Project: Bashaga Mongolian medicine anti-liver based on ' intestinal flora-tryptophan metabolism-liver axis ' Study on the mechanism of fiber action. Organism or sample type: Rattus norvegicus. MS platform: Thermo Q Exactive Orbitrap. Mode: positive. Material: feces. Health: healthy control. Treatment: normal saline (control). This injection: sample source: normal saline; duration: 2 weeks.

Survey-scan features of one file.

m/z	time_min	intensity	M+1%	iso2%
230.0961	1.53	4.5e5	-	-
345.1660	1.53	4.4e5	-	-
131.1183	1.53	4.4e5	-	-
205.1186	1.53	4.3e5	-	-
413.0383	1.53	4.3e5	-	-
155.0816	1.53	4.2e5	-	-
159.1132	1.53	3.9e5	-	-
259.0928	1.53	3.9e5	-	-
232.1295	1.53	3.8e5	-	-
442.1925	1.53	3.6e5	-	-
113.0239	1.53	3.3e5	-	-
241.1185	1.53	2.8e5	-	-
110.0718	1.53	2.6e5	-	-
174.0512	1.53	2.5e5	-	-
333.1407	1.53	2.4e5	-	-
129.0550	1.53	2.2e5	-	-
268.1036	1.53	2.0e5	-	-
273.1560	1.53	2.0e5	-	-
257.1498	1.53	1.9e5	-	-
272.1718	1.57	1.2e6	-	-
559.0960	1.57	1.0e6	26	-
160.1334	1.57	9.8e5	-	-
285.1448	1.57	9.6e5	-	-
262.1289	1.57	8.8e5	-	-
187.1079	1.57	7.0e5	-	-
363.1402	1.57	6.2e5	-	-
201.1237	1.57	5.3e5	-	-
336.1656	1.57	4.2e5	-	-
146.1542	1.57	3.6e5	-	-
527.1586	1.57	3.6e5	-	-
174.0876	1.57	3.1e5	-	-
271.1289	1.57	2.9e5	-	-
130.0978	1.57	2.6e5	-	-
135.0920	1.57	2.5e5	-	-
152.0821	1.57	2.4e5	-	-
183.1131	1.57	2.4e5	-	-
247.1291	1.57	2.2e5	-	-
247.0928	1.57	2.1e5	-	-
198.1127	1.57	2.0e5	-	-
439.0536	1.57	1.9e5	-	-
116.1074	1.57	1.9e5	-	-
309.0269	1.57	1.9e5	-	-
172.1333	1.57	1.5e5	-	-
123.0557	1.60	6.2e5	-	-
242.1026	1.60	5.5e5	-	-
126.0666	1.60	2.3e5	-	-
300.1296	1.60	2.1e5	-	-
188.9848	1.60	2.0e5	-	-
136.0759	1.60	1.3e5	-	-
173.9852	1.64	1.5e6	-	-
172.9774	1.64	1.4e6	-	-
127.9797	1.64	7.5e5	-	-
104.9639	1.64	6.6e5	-	-
149.9612	1.64	5.2e5	-	-
125.9866	1.64	4.9e5	-	-
335.0951	1.64	4.5e5	-	-
145.9901	1.64	4.4e5	-	-
150.9691	1.64	3.3e5	-	-
144.9825	1.64	3.2e5	-	-
130.9821	1.64	2.4e5	-	-
126.9559	1.64	2.2e5	-	-
216.9671	1.64	2.1e5	-	-
102.9709	1.64	1.5e5	-	-
168.0136	1.64	1.5e5	-	-
125.0601	1.64	1.4e5	-	-
144.9978	1.68	2.8e5	-	-
162.9928	1.68	2.8e5	-	-
190.9879	1.68	1.9e5	-	-
116.9660	1.68	1.7e5	-	-
138.9956	1.68	1.4e5	-	-
193.9304	1.71	2.3e5	-	-
150.0270	1.75	2.5e5	-	-
211.9409	1.75	1.5e5	-	-
200.2376	1.79	9.0e5	19	-
146.9616	1.79	7.4e5	-	-
217.0686	1.79	4.7e5	-	-
115.9644	1.79	1.9e5	-	-
179.9718	1.79	1.7e5	-	-
229.1437	1.79	1.6e5	-	-
203.9593	1.79	1.5e5	-	-
229.9749	1.82	4.2e5	-	-
205.0862	1.82	3.8e5	-	-
118.9431	1.85	1.8e6	4	-
264.8731	1.85	1.7e6	-	-
143.9593	1.85	1.7e6	-	-
157.9741	1.85	1.6e6	3	8
276.8970	1.85	8.5e5	-	-
136.9534	1.85	8.3e5	-	-
163.9652	1.85	6.8e5	-	-
282.8837	1.85	5.9e5	-	-
287.8890	1.85	5.5e5	-	-
140.9960	1.85	5.5e5	-	-
160.9698	1.85	4.9e5	-	-
182.9622	1.85	4.6e5	-	-
141.9530	1.85	4.3e5	-	-
125.9615	1.85	4.2e5	-	-
158.9724	1.85	4.2e5	-	-
177.9800	1.85	3.5e5	-	-
236.8782	1.85	3.5e5	-	-
119.9514	1.85	3.3e5	-	-
305.8997	1.85	3.2e5	-	-
141.9635	1.85	3.1e5	-	-
253.8809	1.85	2.8e5	-	-
262.8779	1.85	2.4e5	-	-
117.9801	1.85	2.3e5	-	-
143.9629	1.85	2.1e5	-	-
115.9798	1.85	2.1e5	-	-
141.9664	1.85	2.1e5	-	-
295.8710	1.85	1.9e5	-	-
281.8759	1.85	1.8e5	-	-
116.9521	1.85	1.8e5	-	-
142.9560	1.85	1.7e5	-	-
218.8680	1.85	1.4e5	-	-
109.1017	1.85	1.4e5	-	-
303.8841	1.85	1.4e5	-	-
113.9600	1.85	1.3e5	-	-
275.8890	1.85	1.3e5	-	-
121.9666	1.85	1.3e5	-	-
178.9753	1.85	1.3e5	-	-
135.9457	1.89	5.9e5	-	-
137.9644	1.89	4.3e5	-	-
271.2634	1.89	2.4e5	-	-
160.9645	1.89	2.2e5	-	-
153.9562	1.89	1.9e5	-	-
163.9404	1.89	1.9e5	-	-
161.0963	1.89	1.5e5	-	-
130.0502	1.92	4.8e5	-	-
218.0114	1.92	4.4e5	-	-
162.9691	1.92	4.3e5	-	-
172.0607	1.92	2.8e5	-	-
116.9666	1.92	2.2e5	-	-
248.9011	1.92	1.9e5	-	-
148.0428	1.92	1.6e5	-	-
201.8650	1.92	1.3e5	-	-
311.0063	1.92	1.3e5	-	-
219.0978	1.96	8.1e5	-	-
172.1083	1.96	5.0e5	-	-
216.0982	1.96	2.4e5	-	-
106.0504	1.96	1.8e5	-	-
143.9593	2.00	1.4e6	-	-
188.1033	2.00	4.4e5	-	-
201.9724	2.00	2.0e5	-	-
156.9752	2.00	1.5e5	-	-
157.0247	2.00	1.5e5	-	-
198.9782	2.00	1.5e5	-	-
178.9601	2.00	1.4e5	-	-
162.0763	2.03	1.3e6	-	-
224.1396	2.03	4.8e5	-	-
164.0344	2.03	1.6e5	-	-
166.0502	2.06	4.1e5	-	-
212.1131	2.06	2.9e5	-	-
219.1746	2.06	1.6e5	-	-
242.8920	2.06	1.4e5	-	-
160.1334	2.10	1.5e6	-	-
162.1127	2.10	1.4e6	-	-
204.0441	2.10	5.4e5	-	-
274.1877	2.10	2.6e5	-	-
129.0662	2.10	1.5e5	-	-
199.1808	2.10	1.5e5	-	-
204.1234	2.14	2.0e6	-	-
144.1022	2.14	1.7e6	-	-
218.1389	2.14	1.6e6	-	-
152.0708	2.14	1.6e6	-	-
146.1178	2.14	1.6e6	-	-
219.1342	2.14	1.5e6	-	-
154.0865	2.14	1.5e6	-	-
189.1236	2.14	1.3e6	-	-
230.1138	2.14	1.3e6	-	-
315.1552	2.14	1.3e6	15	-
209.0559	2.14	1.3e6	-	-
262.1288	2.14	1.3e6	-	-
234.1339	2.14	1.2e6	-	-
115.0507	2.14	1.2e6	-	-
112.0511	2.14	1.2e6	-	-
258.1087	2.14	1.1e6	-	-
280.1394	2.14	1.1e6	-	-
201.1236	2.14	1.1e6	-	-
203.1029	2.14	1.1e6	-	-
245.0771	2.14	1.0e6	-	-
188.0920	2.14	1.0e6	-	-
307.1502	2.14	1.0e6	-	-
285.1447	2.14	9.8e5	-	-
389.1922	2.14	9.6e5	-	-
160.0970	2.14	9.6e5	-	-
233.1135	2.14	9.4e5	-	-
206.1030	2.14	9.2e5	-	-
157.0975	2.14	9.0e5	-	-
232.1183	2.14	8.6e5	-	-
322.1501	2.14	8.4e5	-	-
173.0924	2.14	8.1e5	-	-
248.1495	2.14	7.9e5	-	-
104.0712	2.14	7.7e5	-	-
128.0709	2.14	7.7e5	-	-
154.0501	2.14	7.5e5	-	-
203.1141	2.14	7.0e5	-	-
159.1131	2.14	6.8e5	-	-
222.0876	2.14	6.8e5	-	-
119.0357	2.14	6.8e5	-	-
216.1234	2.14	6.6e5	-	-
306.1546	2.14	6.5e5	-	-
